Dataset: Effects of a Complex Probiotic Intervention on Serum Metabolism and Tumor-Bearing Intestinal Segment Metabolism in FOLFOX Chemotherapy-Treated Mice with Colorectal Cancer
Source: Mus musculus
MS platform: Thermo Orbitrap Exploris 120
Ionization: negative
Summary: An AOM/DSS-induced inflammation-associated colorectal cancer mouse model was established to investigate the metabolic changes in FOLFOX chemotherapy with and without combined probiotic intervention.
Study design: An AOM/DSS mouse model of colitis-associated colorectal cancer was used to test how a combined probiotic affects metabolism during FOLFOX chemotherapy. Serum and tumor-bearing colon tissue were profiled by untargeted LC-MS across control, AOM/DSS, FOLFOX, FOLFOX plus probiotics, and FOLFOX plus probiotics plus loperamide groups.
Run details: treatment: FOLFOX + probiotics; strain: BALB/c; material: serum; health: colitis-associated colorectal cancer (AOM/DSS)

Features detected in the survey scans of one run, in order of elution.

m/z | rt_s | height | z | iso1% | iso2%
125.899 | 111 | 1.9e5 | - | - | -
608.355 | 111 | 1.6e5 | - | - | -
237.060 | 111 | 1.6e5 | - | - | -
234.975 | 111 | 1.4e5 | - | - | -
1052.643 | 112 | 1.7e6 | - | - | -
151.006 | 112 | 1.6e6 | - | - | -
504.308 | 112 | 1.2e6 | 1 | 23 | -
612.302 | 112 | 1.1e6 | 1 | 25 | 32
226.082 | 112 | 1.0e6 | - | - | -
588.258 | 112 | 9.5e5 | - | - | -
461.107 | 112 | 8.6e5 | - | - | -
959.643 | 112 | 7.3e5 | 1 | 52 | -
660.347 | 112 | 6.7e5 | 1 | 33 | -
628.278 | 112 | 6.6e5 | - | - | -
598.370 | 112 | 6.3e5 | 1 | 60 | -
590.254 | 112 | 6.2e5 | - | - | -
636.420 | 112 | 5.8e5 | - | - | -
138.055 | 112 | 5.4e5 | - | - | -
1076.643 | 112 | 5.1e5 | - | - | -
262.059 | 112 | 5.1e5 | - | - | -
217.061 | 112 | 5.1e5 | - | - | -
604.232 | 112 | 4.9e5 | - | - | -
113.024 | 112 | 4.4e5 | - | - | -
606.231 | 112 | 4.3e5 | - | - | -
612.259 | 112 | 4.3e5 | - | - | -
676.323 | 112 | 3.9e5 | - | - | -
494.322 | 112 | 3.8e5 | - | - | -
235.972 | 112 | 3.7e5 | - | - | -
179.031 | 112 | 3.7e5 | - | - | -
757.388 | 112 | 3.4e5 | - | - | -
659.511 | 112 | 3.3e5 | - | - | -
161.081 | 112 | 3.3e5 | - | - | -
588.360 | 112 | 3.0e5 | - | - | -
652.489 | 112 | 2.4e5 | - | - | -
864.574 | 112 | 1.8e5 | - | - | -
462.297 | 112 | 1.7e6 | 1 | 24 | -
277.082 | 112 | 1.4e6 | - | - | -
652.320 | 112 | 1.2e6 | - | - | -
540.328 | 112 | 8.7e5 | - | - | -
1019.606 | 112 | 8.0e5 | 1 | 58 | -
156.990 | 112 | 7.9e5 | - | - | -
537.329 | 112 | 5.7e5 | - | - | -
712.331 | 112 | 5.1e5 | - | - | -
325.088 | 112 | 4.8e5 | - | - | -
156.066 | 112 | 4.4e5 | - | - | -
995.607 | 112 | 4.3e5 | - | - | -
576.329 | 112 | 3.7e5 | - | - | -
286.103 | 112 | 3.5e5 | - | - | -
321.073 | 112 | 3.3e5 | - | - | -
528.284 | 112 | 3.1e5 | - | - | -
134.865 | 112 | 2.4e5 | - | - | -
297.242 | 112 | 2.4e5 | - | - | -
491.237 | 112 | 2.3e5 | - | - | -
182.031 | 112 | 2.1e5 | - | - | -
138.587 | 112 | 2.0e5 | - | - | -
572.347 | 113 | 1.2e6 | - | - | -
98.024 | 113 | 1.1e6 | - | - | -
552.329 | 113 | 9.1e5 | 1 | 34 | -
708.347 | 113 | 8.9e5 | - | - | -
1125.654 | 113 | 8.8e5 | - | - | -
606.304 | 113 | 8.0e5 | - | - | -
893.551 | 113 | 7.3e5 | - | - | -
1100.633 | 113 | 7.2e5 | - | - | -
155.001 | 113 | 6.9e5 | - | - | -
1075.634 | 113 | 4.0e5 | - | - | -
724.322 | 113 | 3.7e5 | - | - | -
110.975 | 113 | 3.5e5 | - | - | -
1146.681 | 113 | 3.0e5 | - | - | -
109.040 | 113 | 2.9e5 | - | - | -
975.637 | 113 | 2.7e5 | - | - | -
1067.676 | 113 | 2.6e5 | - | - | -
283.253 | 113 | 1.3e5 | - | - | -
605.320 | 114 | 1.7e6 | - | - | -
478.292 | 114 | 1.7e6 | 1 | 28 | -
80.965 | 114 | 1.5e6 | - | - | -
777.572 | 114 | 1.2e6 | - | - | -
552.307 | 114 | 1.0e6 | 1 | 40 | -
528.306 | 114 | 8.6e5 | - | - | -
1056.662 | 114 | 7.1e5 | - | - | -
630.374 | 114 | 5.2e5 | 1 | 47 | -
610.371 | 114 | 5.1e5 | 1 | 60 | -
288.618 | 114 | 4.1e5 | - | - | -
248.092 | 114 | 3.8e5 | - | - | -
1104.667 | 114 | 2.9e5 | - | - | -
606.374 | 114 | 1.8e6 | - | - | -
664.378 | 114 | 1.7e6 | 1 | 40 | -
476.276 | 114 | 1.2e6 | - | - | -
437.265 | 114 | 1.1e6 | - | - | -
103.035 | 114 | 9.3e5 | - | - | -
284.266 | 114 | 8.4e5 | - | - | -
680.351 | 114 | 8.3e5 | - | - | -
594.375 | 114 | 4.9e5 | - | - | -
740.362 | 114 | 3.3e5 | - | - | -
565.360 | 115 | 1.5e6 | - | - | -
867.536 | 115 | 1.5e6 | - | - | -
176.038 | 115 | 1.1e6 | - | - | -
612.384 | 115 | 7.0e5 | - | - | -
101.172 | 116 | 1.7e6 | - | - | -
967.549 | 116 | 9.5e5 | - | - | -
221.640 | 116 | 1.9e6 | - | - | -
506.323 | 116 | 1.3e6 | 1 | 34 | -
329.141 | 116 | 6.8e5 | - | - | -
672.369 | 117 | 1.3e6 | - | - | -
1091.722 | 117 | 7.5e5 | - | - | -
214.107 | 117 | 4.4e5 | - | - | -
670.355 | 118 | 1.4e6 | - | - | -
855.499 | 118 | 1.3e6 | - | - | -
1099.690 | 118 | 1.2e6 | - | - | -
1054.660 | 118 | 1.1e6 | 1 | 88 | -
275.021 | 118 | 9.7e5 | - | - | -
806.494 | 118 | 8.7e5 | - | - | -
152.022 | 118 | 8.2e5 | - | - | -
158.060 | 118 | 7.2e5 | - | - | -
596.425 | 118 | 5.6e5 | - | - | -
1063.688 | 118 | 1.8e6 | 1 | 69 | -
581.320 | 118 | 1.7e6 | - | - | -
1097.676 | 118 | 1.1e6 | 1 | 80 | -
249.087 | 118 | 9.9e5 | - | - | -
280.235 | 118 | 7.5e5 | - | - | -
830.494 | 118 | 5.3e5 | - | - | -
95.615 | 119 | 1.8e6 | - | - | -
810.525 | 119 | 7.4e5 | 1 | 51 | -
136.891 | 119 | 7.2e5 | - | - | -
1141.686 | 119 | 7.1e5 | - | - | -
566.344 | 119 | 7.0e5 | - | - | -
297.096 | 119 | 6.9e5 | - | - | -
494.322 | 119 | 5.4e5 | - | - | -
119.298 | 119 | 4.7e5 | - | - | -
133.050 | 119 | 4.5e5 | - | - | -
435.249 | 119 | 3.4e5 | - | - | -
831.499 | 120 | 1.7e6 | 1 | 54 | -
409.234 | 120 | 1.3e6 | 1 | 27 | -
116.742 | 120 | 1.2e6 | - | - | -
138.587 | 120 | 9.8e5 | - | - | -
904.563 | 120 | 8.6e5 | 1 | 59 | -
84.712 | 120 | 6.6e5 | - | - | -
116.854 | 120 | 4.3e5 | - | - | -
109.040 | 120 | 3.8e5 | - | - | -
158.082 | 120 | 3.5e5 | - | - | -
138.838 | 120 | 2.8e5 | - | - | -
297.242 | 120 | 2.6e5 | - | - | -
119.034 | 120 | 1.8e6 | - | - | -
117.055 | 120 | 1.7e6 | - | - | -
652.320 | 120 | 1.5e6 | 1 | 36 | -
632.339 | 120 | 1.3e6 | - | - | -
568.393 | 120 | 1.2e6 | 1 | 39 | -
1047.657 | 120 | 1.1e6 | 1 | 52 | -
1030.482 | 120 | 7.5e5 | 1 | 57 | -
1131.676 | 120 | 5.1e5 | - | - | -
1035.655 | 120 | 5.1e5 | - | - | -
87.045 | 120 | 5.1e5 | - | - | -
630.326 | 120 | 3.7e5 | - | - | -
132.867 | 120 | 1.9e5 | - | - | -
973.621 | 121 | 1.6e6 | - | - | -
807.499 | 121 | 1.3e6 | 1 | 50 | -
748.385 | 121 | 8.3e5 | - | - | -
151.060 | 121 | 8.2e5 | - | - | -
298.068 | 121 | 5.4e5 | - | - | -
528.285 | 121 | 4.3e5 | - | - | -
135.031 | 121 | 4.1e5 | - | - | -
241.216 | 121 | 1.7e5 | - | - | -
303.049 | 122 | 1.4e6 | - | - | -
825.399 | 122 | 1.4e6 | 1 | 45 | -
535.152 | 122 | 1.3e6 | - | - | -
466.293 | 122 | 1.0e6 | - | - | -
582.340 | 122 | 9.8e5 | - | - | -
395.099 | 122 | 6.4e5 | - | - | -
305.046 | 122 | 5.0e5 | - | - | -
516.283 | 122 | 3.4e5 | - | - | -
219.175 | 122 | 3.4e5 | - | - | -
854.496 | 122 | 1.2e5 | - | - | -
947.605 | 122 | 1.2e6 | 1 | 57 | -
357.104 | 122 | 1.1e6 | - | - | -
249.078 | 122 | 1.0e6 | - | - | -
330.068 | 122 | 1.0e6 | - | - | -
526.313 | 122 | 9.7e5 | - | - | -
171.027 | 122 | 8.5e5 | - | - | -
570.339 | 122 | 8.2e5 | - | - | -
516.321 | 122 | 7.7e5 | - | - | -
617.273 | 122 | 4.5e5 | - | - | -
461.247 | 122 | 4.0e5 | - | - | -
615.277 | 122 | 3.9e5 | - | - | -
697.370 | 122 | 2.3e5 | - | - | -
275.057 | 122 | 1.9e5 | - | - | -
608.355 | 123 | 1.6e6 | 1 | 38 | -
720.356 | 123 | 1.4e6 | - | - | -
379.085 | 123 | 7.7e5 | - | - | -
510.235 | 123 | 6.4e5 | - | - | -
543.339 | 123 | 6.3e5 | - | - | -
395.059 | 123 | 5.3e5 | - | - | -
464.313 | 123 | 4.8e5 | - | - | -
146.982 | 123 | 4.4e5 | - | - | -
352.050 | 123 | 3.9e5 | - | - | -
283.067 | 123 | 3.2e5 | - | - | -
365.089 | 123 | 2.6e5 | - | - | -
241.092 | 123 | 2.6e5 | - | - | -
632.354 | 123 | 2.4e5 | - | - | -
368.023 | 123 | 2.1e5 | - | - | -
537.254 | 124 | 9.4e5 | - | - | -
291.056 | 124 | 8.1e5 | - | - | -
553.228 | 124 | 5.9e5 | - | - | -
270.974 | 124 | 5.9e5 | - | - | -
277.023 | 124 | 5.7e5 | - | - | -
325.031 | 124 | 3.7e5 | - | - | -
174.001 | 124 | 3.7e5 | - | - | -
313.118 | 124 | 2.7e5 | - | - | -
341.005 | 124 | 2.7e5 | - | - | -
223.038 | 124 | 2.2e5 | - | - | -
162.956 | 124 | 2.1e5 | - | - | -
656.355 | 124 | 2.0e5 | - | - | -
261.045 | 124 | 1.6e5 | - | - | -
419.046 | 124 | 1.4e5 | - | - | -
901.541 | 124 | 1.7e6 | 1 | 42 | 21
923.501 | 124 | 1.1e6 | 1 | 53 | -
925.515 | 124 | 1.1e6 | - | - | -
179.055 | 124 | 8.1e5 | - | - | -
610.370 | 124 | 7.9e5 | 1 | 41 | -
927.533 | 124 | 4.9e5 | - | - | -
791.588 | 124 | 4.8e5 | 1 | 53 | -
114.024 | 124 | 3.5e5 | - | - | -
288.985 | 124 | 3.3e5 | - | - | -
305.142 | 124 | 2.6e5 | - | - | -
252.978 | 124 | 2.0e5 | - | - | -
943.507 | 124 | 1.6e5 | - | - | -
269.978 | 124 | 1.5e5 | - | - | -
222.010 | 124 | 1.5e5 | - | - | -
71.013 | 125 | 1.3e6 | - | - | -
115.020 | 125 | 1.1e6 | - | - | -
197.807 | 125 | 9.3e5 | - | - | -
195.810 | 125 | 7.1e5 | - | - | -
199.804 | 125 | 4.8e5 | - | - | -
925.746 | 125 | 2.3e5 | - | - | -
279.998 | 125 | 2.1e5 | - | - | -
846.583 | 125 | 1.9e5 | - | - | -
189.054 | 125 | 1.8e5 | - | - | -
189.975 | 125 | 1.7e5 | - | - | -
162.939 | 125 | 1.7e5 | - | - | -
894.582 | 125 | 1.6e5 | - | - | -
121.943 | 125 | 1.4e5 | - | - | -
144.066 | 126 | 1.8e6 | - | - | -
438.297 | 126 | 1.6e6 | - | - | -
119.946 | 126 | 3.4e5 | - | - | -
542.345 | 126 | 2.1e5 | - | - | -
397.071 | 126 | 2.0e5 | - | - | -
377.195 | 126 | 1.5e6 | - | - | -
190.051 | 126 | 6.1e5 | - | - | -
447.092 | 126 | 2.8e5 | - | - | -
330.202 | 126 | 2.2e5 | - | - | -
417.321 | 126 | 1.2e5 | - | - | -
141.016 | 127 | 1.0e6 | - | - | -
877.541 | 127 | 2.9e5 | - | - | -
648.349 | 127 | 2.3e5 | - | - | -
618.339 | 127 | 1.9e5 | - | - | -
226.995 | 127 | 1.0e5 | - | - | -
642.090 | 127 | 9.7e4 | - | - | -
540.271 | 128 | 2.1e5 | - | - | -
295.129 | 128 | 1.5e5 | - | - | -
313.050 | 128 | 9.6e4 | - | - | -
298.988 | 128 | 9.2e4 | - | - | -
142.050 | 128 | 3.5e5 | - | - | -
395.095 | 128 | 1.6e5 | - | - | -
263.058 | 128 | 1.3e5 | - | - | -
273.170 | 128 | 1.1e5 | - | - | -
303.126 | 128 | 9.2e4 | - | - | -
256.093 | 128 | 8.0e4 | - | - | -
243.967 | 128 | 7.1e4 | - | - | -
325.183 | 128 | 5.7e4 | - | - | -
598.370 | 129 | 1.1e6 | 1 | 37 | 5
249.078 | 129 | 6.3e5 | 1 | 10 | -
628.381 | 129 | 4.6e5 | - | - | -
151.061 | 129 | 4.1e5 | - | - | -
187.001 | 129 | 2.2e5 | - | - | -
248.082 | 129 | 1.7e5 | - | - | -
297.243 | 129 | 1.7e5 | 1 | 27 | -
601.346 | 129 | 1.4e5 | - | - | -
144.045 | 129 | 8.5e4 | - | - | -
281.174 | 129 | 7.2e4 | - | - | -
269.978 | 129 | 6.3e4 | - | - | -
94.925 | 129 | 5.3e4 | - | - | -
231.035 | 129 | 4.5e4 | - | - | -
141.016 | 130 | 1.4e6 | - | - | -
115.020 | 130 | 5.8e5 | - | - | -
156.990 | 130 | 4.2e5 | - | - | -
296.072 | 130 | 4.1e5 | - | - | -
131.071 | 130 | 3.3e5 | - | - | -
816.572 | 130 | 3.1e5 | 1 | 59 | -
216.980 | 130 | 2.4e5 | - | - | -
247.062 | 130 | 1.9e5 | - | - | -
818.588 | 130 | 1.7e5 | 1 | 43 | -
516.271 | 130 | 1.6e5 | - | - | -
389.290 | 130 | 1.3e5 | - | - | -
865.576 | 130 | 1.1e5 | - | - | -
151.948 | 130 | 1.1e5 | - | - | -
840.574 | 130 | 1.0e5 | 1 | 59 | -
269.211 | 130 | 9.8e4 | - | - | -
196.047 | 130 | 9.6e4 | - | - | -
222.076 | 130 | 9.2e4 | - | - | -
223.081 | 130 | 8.7e4 | - | - | -
868.604 | 130 | 8.3e4 | 1 | 70 | -
233.077 | 130 | 8.2e4 | - | - | -
157.123 | 130 | 6.3e4 | - | - | -
241.092 | 130 | 6.1e4 | - | - | -
199.169 | 130 | 6.0e4 | - | - | -
892.604 | 130 | 5.4e4 | - | - | -
189.035 | 130 | 4.8e4 | - | - | -
289.036 | 130 | 4.0e4 | - | - | -
311.167 | 130 | 3.3e4 | - | - | -
203.023 | 130 | 3.3e4 | - | - | -
155.009 | 130 | 4.7e5 | - | - | -
111.019 | 130 | 2.9e5 | - | - | -
239.986 | 130 | 1.8e5 | - | - | -
269.054 | 130 | 1.6e5 | - | - | -
844.604 | 130 | 1.4e5 | 1 | 52 | -
762.582 | 130 | 1.3e5 | 1 | 38 | -
233.154 | 130 | 1.2e5 | - | - | -
97.040 | 130 | 9.7e4 | - | - | -
85.029 | 130 | 5.2e4 | - | - | -
80.965 | 130 | 5.1e4 | - | - | -
214.076 | 131 | 1.5e6 | - | - | -
215.053 | 131 | 1.1e6 | - | - | -
229.068 | 131 | 1.1e6 | - | - | -
185.042 | 131 | 6.3e5 | - | - | -
231.027 | 131 | 4.8e5 | - | - | -
445.076 | 131 | 2.7e5 | 1 | 34 | -
261.028 | 131 | 2.3e5 | - | - | -
321.049 | 131 | 1.7e5 | - | - | -
626.401 | 131 | 1.3e5 | - | - | -
210.949 | 131 | 1.2e5 | - | - | -
294.178 | 131 | 8.8e4 | - | - | -
165.837 | 131 | 8.7e4 | - | - | -
116.928 | 131 | 8.4e4 | - | - | -
246.980 | 131 | 8.3e4 | - | - | -
135.894 | 131 | 8.2e4 | - | - | -
118.992 | 131 | 7.4e4 | - | - | -
635.282 | 131 | 5.0e4 | - | - | -
299.258 | 131 | 4.8e4 | - | - | -
167.836 | 131 | 3.9e4 | - | - | -
189.040 | 132 | 1.9e6 | - | - | -
147.066 | 132 | 6.0e5 | - | - | -
570.339 | 132 | 6.0e5 | 1 | 28 | -
134.894 | 132 | 5.4e5 | - | - | -
407.279 | 132 | 5.3e5 | 1 | 20 | -
607.347 | 132 | 3.7e5 | - | - | -
245.083 | 132 | 2.4e5 | - | - | -
136.891 | 132 | 2.1e5 | - | - | -
283.190 | 132 | 1.4e5 | - | - | -
683.098 | 132 | 1.1e5 | 1 | 50 | -
231.067 | 132 | 9.5e4 | - | - | -
596.355 | 132 | 8.1e4 | - | - | -
600.350 | 132 | 6.8e4 | - | - | -
286.034 | 132 | 6.5e4 | - | - | -
573.314 | 132 | 6.1e4 | - | - | -
240.035 | 132 | 5.2e4 | - | - | -
287.057 | 133 | 5.2e5 | - | - | -
496.303 | 133 | 2.6e5 | 1 | 42 | -
173.025 | 133 | 1.0e5 | - | - | -
184.047 | 133 | 8.4e4 | - | - | -
163.839 | 133 | 7.8e4 | - | - | -
126.905 | 133 | 3.4e4 | - | - | -
246.991 | 133 | 5.6e5 | - | - | -
302.054 | 133 | 2.8e5 | - | - | -
257.175 | 133 | 2.3e5 | - | - | -
277.110 | 133 | 1.8e5 | - | - | -
255.159 | 133 | 1.3e5 | - | - | -
594.339 | 133 | 1.2e5 | - | - | -
247.042 | 133 | 1.1e5 | - | - | -
190.858 | 133 | 9.0e4 | - | - | -
182.988 | 133 | 5.3e4 | - | - | -
203.989 | 133 | 4.2e4 | - | - | -
216.880 | 133 | 3.6e4 | - | - | -
209.948 | 134 | 6.5e5 | - | - | -
243.898 | 134 | 1.2e5 | - | - | -
165.076 | 134 | 8.0e4 | - | - | -
157.011 | 134 | 7.7e4 | - | - | -
142.975 | 134 | 5.2e4 | - | - | -
245.894 | 134 | 5.0e4 | - | - | -
144.012 | 134 | 4.6e4 | - | - | -
100.022 | 134 | 4.4e4 | - | - | -
540.329 | 135 | 2.0e5 | 1 | 24 | -
117.055 | 135 | 1.3e5 | - | - | -
169.833 | 135 | 6.0e4 | - | - | -
263.094 | 135 | 5.7e4 | - | - | -
171.946 | 135 | 5.2e4 | - | - | -
187.009 | 135 | 5.0e4 | - | - | -
804.572 | 135 | 3.3e4 | - | - | -
195.932 | 135 | 2.8e4 | - | - | -
564.329 | 135 | 2.7e4 | - | - | -
293.211 | 135 | 2.4e4 | - | - | -
228.993 | 135 | 2.4e4 | - | - | -
215.072 | 136 | 1.2e6 | - | - | -
214.076 | 136 | 2.9e5 | - | - | -
568.360 | 136 | 1.3e5 | 1 | 37 | -
509.237 | 136 | 1.0e5 | - | - | -
188.971 | 136 | 8.1e4 | - | - | -
802.558 | 136 | 6.7e4 | - | - | -
189.113 | 136 | 4.7e4 | - | - | -
207.050 | 136 | 4.1e4 | - | - | -
274.061 | 136 | 3.8e4 | - | - | -
850.558 | 136 | 3.8e4 | - | - | -
137.010 | 136 | 3.6e4 | - | - | -
